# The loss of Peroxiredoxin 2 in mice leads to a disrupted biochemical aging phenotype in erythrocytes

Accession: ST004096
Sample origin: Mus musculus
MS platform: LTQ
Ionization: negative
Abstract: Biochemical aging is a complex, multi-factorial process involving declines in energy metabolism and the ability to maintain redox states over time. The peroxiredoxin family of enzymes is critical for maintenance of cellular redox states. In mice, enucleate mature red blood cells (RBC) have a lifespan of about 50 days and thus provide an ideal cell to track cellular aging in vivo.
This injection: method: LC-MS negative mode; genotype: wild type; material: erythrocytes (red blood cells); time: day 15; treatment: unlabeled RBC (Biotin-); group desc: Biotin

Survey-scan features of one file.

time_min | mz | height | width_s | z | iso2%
2.92 | 371.8 | 2.0e3 | 2 | - | -
2.92 | 657.9 | 1.5e3 | 4 | - | -
2.92 | 413.3 | 3.1e3 | 3 | - | -
2.92 | 414.2 | 1.5e3 | 5 | - | -
2.93 | 559.4 | 1.2e4 | 2 | 1 | -
2.94 | 106.5 | 1.3e4 | 3 | - | -
2.94 | 365.7 | 3.1e3 | 2 | - | -
2.94 | 328.3 | 2.2e3 | 3 | - | -
2.95 | 242.5 | 2.3e3 | 5 | - | -
2.96 | 250.6 | 2.2e3 | 4 | - | -
2.96 | 333.3 | 1.5e3 | 2 | - | -
2.97 | 372.9 | 2.9e3 | 8 | - | -
2.97 | 274.7 | 2.4e3 | 5 | - | -
2.97 | 189.2 | 4.3e3 | 3 | - | -
2.97 | 222.2 | 1.6e3 | 5 | - | -
2.98 | 357.0 | 1.3e3 | 4 | - | -
2.99 | 350.6 | 2.0e3 | 10 | - | -
2.99 | 312.7 | 1.9e3 | 5 | - | -
3.00 | 228.3 | 5.0e3 | 4 | - | -
3.00 | 144.3 | 4.4e3 | 18 | - | -
3.00 | 338.4 | 1.6e3 | 4 | - | -
3.00 | 471.8 | 1.5e3 | 5 | - | -
3.00 | 226.5 | 1.5e3 | 5 | - | -
3.01 | 334.6 | 2.3e3 | 9 | - | -
3.01 | 366.2 | 1.7e3 | 3 | - | -
3.01 | 272.2 | 1.4e3 | 4 | - | -
3.01 | 327.0 | 1.7e3 | 8 | - | -
3.01 | 440.1 | 1.4e3 | 3 | - | -
3.02 | 268.2 | 2.5e3 | 2 | - | -
3.02 | 512.1 | 1.6e3 | 2 | - | -
3.03 | 316.5 | 2.7e3 | 23 | - | -
3.03 | 206.3 | 1.6e3 | 6 | - | -
3.04 | 356.5 | 1.8e3 | 7 | - | -
3.04 | 603.4 | 5.8e3 | 2 | 1 | -
3.04 | 252.1 | 1.4e3 | 14 | - | -
3.05 | 556.2 | 1.8e3 | 2 | - | -
3.06 | 366.6 | 1.4e3 | 5 | - | -
3.07 | 311.2 | 7.2e3 | 3 | 1 | -
3.07 | 329.5 | 1.8e3 | 6 | - | -
3.07 | 328.1 | 1.9e3 | 3 | - | -
